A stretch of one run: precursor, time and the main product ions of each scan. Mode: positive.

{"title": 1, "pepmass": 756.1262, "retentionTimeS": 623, "masses": [163.067, 184.074, 185.070, 186.072, 215.137, 259.212, 264.275, 270.175, 284.134, 335.218, 337.272, 472.275, 496.347, 534.805, 555.358, 642.377, 660.389, 661.410, 753.540], "heights": [123, 1000, 89, 50, 149, 55, 67, 54, 119, 108, 66, 50, 47, 48, 47, 48, 50, 57, 60]}

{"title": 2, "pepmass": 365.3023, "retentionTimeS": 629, "masses": [363.285, 365.303], "heights": [76, 1000]}

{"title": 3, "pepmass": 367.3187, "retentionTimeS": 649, "masses": [365.303, 367.318], "heights": [51, 1000]}

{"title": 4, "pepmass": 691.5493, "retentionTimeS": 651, "masses": [121.100, 149.135, 207.135, 245.156, 247.166, 273.183, 282.281, 283.262, 319.243, 337.253, 345.334, 346.342, 348.202, 355.263, 356.265, 357.269, 373.275, 374.278, 637.514, 638.515, 655.529, 691.542], "heights": [45, 60, 51, 62, 47, 46, 91, 51, 63, 47, 131, 51, 47, 1000, 310, 59, 181, 81, 114, 49, 84, 51]}

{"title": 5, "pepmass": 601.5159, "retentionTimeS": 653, "masses": [107.085, 109.101, 123.076, 149.134, 203.109, 245.222, 263.233, 267.262, 291.226, 297.285, 298.282, 299.286, 315.231, 319.256, 587.506, 598.450, 598.486, 598.529, 598.566, 599.435, 599.501, 601.515], "heights": [34, 33, 34, 37, 32, 40, 41, 29, 19, 26, 73, 25, 35, 23, 22, 34, 71, 37, 54, 30, 200, 1000]}

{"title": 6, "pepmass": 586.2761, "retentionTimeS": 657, "masses": [211.084, 227.118, 259.137, 271.109, 273.120, 273.160, 285.239, 286.132, 286.188, 287.132, 288.146, 289.150, 299.139, 300.141, 301.154, 302.159, 584.261, 584.422, 586.278], "heights": [114, 47, 56, 97, 79, 46, 59, 266, 49, 60, 226, 41, 1000, 198, 757, 151, 235, 42, 367]}

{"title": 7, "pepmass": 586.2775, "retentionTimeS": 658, "masses": [211.087, 271.108, 273.121, 286.132, 287.135, 288.145, 289.150, 299.139, 300.142, 301.155, 302.158, 584.263, 586.279], "heights": [72, 67, 50, 239, 72, 172, 40, 1000, 215, 665, 131, 156, 303]}

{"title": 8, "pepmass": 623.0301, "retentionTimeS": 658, "masses": [268.990, 269.938, 287.945, 289.946, 290.928, 291.939, 322.241, 331.955, 352.948, 373.959, 393.974, 411.979, 413.974, 455.980, 475.991, 477.989, 540.002, 558.015, 559.012, 619.526, 620.518, 623.033], "heights": [265, 290, 274, 216, 307, 297, 294, 271, 513, 232, 300, 426, 700, 407, 1000, 494, 562, 416, 210, 258, 287, 445]}

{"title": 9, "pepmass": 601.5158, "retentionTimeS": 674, "masses": [121.100, 124.083, 298.279, 598.491, 599.500, 601.515], "heights": [48, 41, 49, 76, 1000, 933]}

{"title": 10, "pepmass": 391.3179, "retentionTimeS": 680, "masses": [149.021, 391.319], "heights": [38, 1000]}

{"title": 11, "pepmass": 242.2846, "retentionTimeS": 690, "masses": [139.048, 242.284], "heights": [42, 1000]}

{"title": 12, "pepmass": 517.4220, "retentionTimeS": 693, "masses": [165.091, 178.057, 207.101, 515.356, 517.423], "heights": [28, 27, 80, 44, 1000]}

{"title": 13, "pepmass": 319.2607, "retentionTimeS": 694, "masses": [137.108, 319.260], "heights": [72, 1000]}

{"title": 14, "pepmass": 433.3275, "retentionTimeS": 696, "masses": [317.243, 394.052, 414.292, 415.318, 433.328], "heights": [95, 28, 28, 40, 1000]}

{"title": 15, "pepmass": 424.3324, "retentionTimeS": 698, "masses": [105.068, 107.087, 109.101, 121.100, 123.115, 137.098, 137.131, 149.100, 163.152, 164.081, 165.090, 166.095, 175.109, 177.090, 179.105, 187.114, 189.091, 203.105, 205.121, 214.139, 231.139, 424.333], "heights": [95, 68, 87, 87, 81, 91, 146, 58, 68, 164, 1000, 99, 57, 108, 57, 100, 84, 130, 230, 80, 157, 323]}

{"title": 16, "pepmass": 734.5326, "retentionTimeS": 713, "masses": [184.073, 185.075, 215.182, 254.284, 313.271, 379.259, 397.269, 414.305, 415.299, 416.303, 434.273, 436.275, 454.292, 454.364, 455.296, 456.311, 552.527, 570.544, 571.548, 659.512, 732.542, 734.533], "heights": [402, 50, 50, 44, 54, 49, 51, 82, 68, 50, 47, 113, 993, 54, 284, 51, 77, 75, 56, 56, 54, 1000]}

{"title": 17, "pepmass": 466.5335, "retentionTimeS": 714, "masses": [242.284, 466.536], "heights": [47, 1000]}

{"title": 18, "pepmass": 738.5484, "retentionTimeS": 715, "masses": [120.083, 133.101, 184.075, 233.176, 291.233, 434.265, 454.287, 604.517, 629.497, 735.446, 735.505, 735.557, 736.436, 736.536, 738.549], "heights": [25, 21, 145, 26, 25, 38, 31, 30, 34, 44, 33, 49, 27, 29, 1000]}

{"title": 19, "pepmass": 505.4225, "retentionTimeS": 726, "masses": [165.090, 207.105, 208.104, 256.263, 257.265, 284.291, 285.307, 298.310, 503.283, 503.369, 505.423], "heights": [189, 408, 146, 1000, 225, 513, 159, 167, 343, 172, 927]}

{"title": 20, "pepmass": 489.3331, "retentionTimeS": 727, "masses": [120.080, 165.091, 207.100, 208.105, 262.254, 487.446, 489.336], "heights": [92, 74, 139, 57, 61, 86, 1000]}

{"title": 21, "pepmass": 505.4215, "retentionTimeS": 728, "masses": [149.131, 165.091, 207.103, 208.102, 256.264, 262.253, 284.294, 312.327, 503.273, 505.422], "heights": [73, 152, 227, 89, 272, 172, 156, 109, 72, 1000]}

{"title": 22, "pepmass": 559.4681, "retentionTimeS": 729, "masses": [243.205, 261.145, 279.232, 557.422, 559.467], "heights": [49, 77, 83, 89, 1000]}

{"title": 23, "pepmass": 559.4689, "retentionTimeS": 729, "masses": [105.069, 131.084, 261.150, 279.227, 515.321, 542.495, 557.420, 559.468], "heights": [91, 103, 147, 84, 76, 55, 151, 1000]}

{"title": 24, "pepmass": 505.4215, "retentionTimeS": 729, "masses": [102.090, 165.091, 236.234, 256.264, 264.271, 284.296, 305.251, 466.496, 471.384, 503.286, 503.425, 503.532, 505.422], "heights": [37, 91, 43, 265, 81, 134, 35, 38, 39, 42, 43, 42, 1000]}

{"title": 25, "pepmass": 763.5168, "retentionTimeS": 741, "masses": [101.071, 102.071, 184.072, 747.532, 761.595, 763.521], "heights": [1000, 55, 265, 50, 65, 122]}

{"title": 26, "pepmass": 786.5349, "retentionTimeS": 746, "masses": [124.087, 125.087, 126.079, 184.073, 495.269, 663.454, 664.457, 786.535], "heights": [1000, 116, 48, 252, 103, 127, 112, 92]}

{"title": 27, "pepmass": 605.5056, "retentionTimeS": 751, "masses": [265.252, 297.277, 298.286, 323.257, 602.520, 603.497, 605.503], "heights": [55, 136, 57, 58, 74, 1000, 162]}

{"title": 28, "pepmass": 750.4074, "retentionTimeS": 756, "masses": [693.351, 694.348, 709.381, 710.383, 711.379, 712.381], "heights": [96, 46, 1000, 577, 549, 224]}

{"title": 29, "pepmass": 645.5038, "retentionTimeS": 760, "masses": [149.131, 297.278, 298.285, 331.264, 503.527, 578.512, 607.479, 608.479, 643.491, 643.605, 645.503], "heights": [48, 163, 65, 101, 54, 119, 42, 41, 1000, 59, 234]}

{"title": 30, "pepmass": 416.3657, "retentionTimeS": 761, "masses": [122.072, 123.079, 135.081, 137.058, 138.067, 150.068, 150.992, 151.076, 152.080, 163.074, 164.081, 177.093, 191.106, 192.107, 205.122, 416.365], "heights": [65, 29, 32, 32, 31, 124, 39, 629, 162, 26, 46, 61, 141, 35, 27, 1000]}

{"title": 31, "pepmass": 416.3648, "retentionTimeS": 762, "masses": [123.080, 135.081, 150.068, 151.076, 152.080, 177.091, 191.107, 205.123, 416.364], "heights": [61, 48, 193, 1000, 140, 48, 123, 57, 643]}

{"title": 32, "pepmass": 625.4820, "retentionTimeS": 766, "masses": [133.102, 186.123, 189.121, 275.158, 289.185, 332.227, 333.240, 558.489, 559.523, 587.501, 605.564, 622.422, 622.485, 622.542, 623.417, 623.465, 623.591, 625.483], "heights": [52, 105, 54, 121, 57, 77, 51, 64, 56, 67, 77, 64, 336, 74, 101, 669, 90, 1000]}

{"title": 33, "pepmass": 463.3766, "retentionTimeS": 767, "masses": [239.142, 463.377], "heights": [71, 1000]}

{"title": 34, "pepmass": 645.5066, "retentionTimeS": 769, "masses": [131.087, 247.238, 294.251, 349.233, 351.254, 503.509, 578.505, 579.508, 643.492, 645.506], "heights": [50, 52, 50, 74, 71, 50, 102, 54, 756, 1000]}

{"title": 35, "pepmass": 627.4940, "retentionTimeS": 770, "masses": [109.102, 117.089, 175.131, 215.146, 244.171, 261.144, 295.263, 296.247, 302.713, 383.293, 624.467, 624.588, 625.481, 627.492], "heights": [60, 149, 80, 89, 60, 102, 105, 99, 111, 94, 144, 92, 1000, 372]}

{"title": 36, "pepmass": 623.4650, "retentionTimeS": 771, "masses": [180.111, 189.125, 203.123, 233.157, 244.164, 264.237, 291.230, 293.249, 330.213, 331.224, 423.367, 429.283, 457.987, 539.998, 587.507, 603.500, 604.522, 620.367, 620.494, 620.533, 621.484, 623.465], "heights": [262, 292, 195, 443, 407, 198, 201, 368, 189, 373, 214, 189, 228, 237, 209, 287, 201, 245, 206, 265, 660, 1000]}

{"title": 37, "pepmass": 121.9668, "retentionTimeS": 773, "masses": [103.957, 107.059, 121.965], "heights": [369, 131, 1000]}

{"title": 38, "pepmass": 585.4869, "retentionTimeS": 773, "masses": [107.087, 121.101, 135.116, 147.114, 219.212, 237.221, 245.227, 263.237, 269.250, 270.251, 281.248, 305.251, 321.243, 549.484, 568.497, 585.486], "heights": [76, 73, 122, 103, 81, 121, 85, 222, 338, 105, 217, 70, 198, 76, 78, 1000]}

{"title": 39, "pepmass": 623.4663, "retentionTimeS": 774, "masses": [145.098, 165.093, 175.109, 189.123, 219.143, 247.125, 259.200, 261.148, 262.146, 265.210, 275.162, 293.243, 309.949, 332.235, 423.376, 620.519, 621.490, 621.595, 623.468], "heights": [171, 94, 103, 165, 98, 161, 95, 188, 95, 165, 258, 128, 100, 212, 156, 95, 234, 107, 1000]}

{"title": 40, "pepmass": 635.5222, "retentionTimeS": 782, "masses": [264.270, 268.299, 339.251, 355.196, 409.357, 437.391, 619.603, 632.584, 632.627, 633.509, 635.521], "heights": [89, 42, 219, 62, 39, 45, 46, 97, 41, 85, 1000]}

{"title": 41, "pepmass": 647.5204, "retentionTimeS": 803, "masses": [279.230, 333.221, 349.246, 591.489, 645.507, 645.606, 647.520], "heights": [43, 44, 41, 62, 970, 64, 1000]}

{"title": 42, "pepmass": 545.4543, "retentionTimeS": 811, "masses": [121.100, 265.249, 297.281, 298.278, 545.453], "heights": [35, 55, 32, 34, 1000]}

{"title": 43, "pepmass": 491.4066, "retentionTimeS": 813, "masses": [270.322, 489.513, 491.405], "heights": [139, 189, 1000]}

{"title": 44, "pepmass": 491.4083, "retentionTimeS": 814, "masses": [165.089, 207.102, 242.282, 270.319, 491.408], "heights": [67, 67, 56, 48, 1000]}

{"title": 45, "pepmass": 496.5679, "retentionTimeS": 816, "masses": [226.951, 494.409, 494.566, 496.565], "heights": [48, 66, 1000, 103]}

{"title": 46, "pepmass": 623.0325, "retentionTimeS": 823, "masses": [159.797, 177.112, 269.939, 331.962, 333.949, 373.969, 393.983, 415.971, 455.982, 475.995, 477.979, 519.999, 540.007, 541.017, 558.011, 623.032], "heights": [396, 276, 264, 460, 532, 292, 384, 296, 296, 460, 424, 420, 580, 280, 376, 1000]}

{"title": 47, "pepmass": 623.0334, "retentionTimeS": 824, "masses": [269.935, 287.949, 290.925, 351.961, 365.978, 393.973, 415.976, 455.992, 477.993, 540.008, 541.003, 623.041], "heights": [301, 387, 267, 350, 241, 331, 350, 744, 459, 1000, 304, 733]}

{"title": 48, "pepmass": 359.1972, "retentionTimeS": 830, "masses": [145.007, 150.015, 159.023, 173.040, 176.997, 178.026, 187.052, 191.009, 297.165, 299.181, 301.178, 331.223, 357.184, 359.199], "heights": [77, 48, 50, 57, 70, 67, 65, 65, 45, 143, 74, 79, 438, 1000]}

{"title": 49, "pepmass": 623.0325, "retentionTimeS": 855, "masses": [204.971, 243.934, 246.922, 247.931, 269.936, 274.933, 289.943, 291.937, 329.957, 331.955, 351.960, 371.966, 393.971, 413.975, 415.973, 455.987, 456.996, 475.994, 477.991, 540.006, 558.018, 623.032], "heights": [332, 202, 267, 197, 265, 240, 596, 210, 269, 265, 231, 200, 674, 254, 334, 376, 269, 374, 502, 1000, 527, 928]}

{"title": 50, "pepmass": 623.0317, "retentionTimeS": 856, "masses": [191.956, 212.913, 246.914, 289.944, 290.922, 291.935, 329.963, 331.950, 351.964, 393.968, 394.966, 395.965, 413.977, 415.965, 455.985, 457.982, 475.995, 477.988, 540.008, 541.005, 558.016, 623.033], "heights": [198, 191, 178, 188, 113, 150, 159, 304, 149, 140, 140, 135, 234, 309, 258, 162, 284, 280, 665, 142, 357, 1000]}

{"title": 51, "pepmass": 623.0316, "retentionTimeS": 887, "masses": [167.999, 269.935, 289.938, 291.937, 309.949, 331.955, 350.957, 351.961, 352.942, 353.950, 354.937, 373.961, 393.973, 413.979, 455.991, 457.982, 475.986, 477.987, 494.003, 540.006, 541.001, 623.035], "heights": [221, 194, 154, 143, 211, 253, 179, 215, 164, 156, 137, 150, 487, 148, 386, 219, 143, 827, 207, 795, 150, 1000]}

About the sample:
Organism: Homo sapiens
Mass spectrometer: maXis
Study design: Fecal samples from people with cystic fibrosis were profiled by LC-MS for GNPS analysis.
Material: feces
Clinical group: cystic fibrosis
Project: CF Fecal study
Tags: cystic fibrosis, fecal
MassIVE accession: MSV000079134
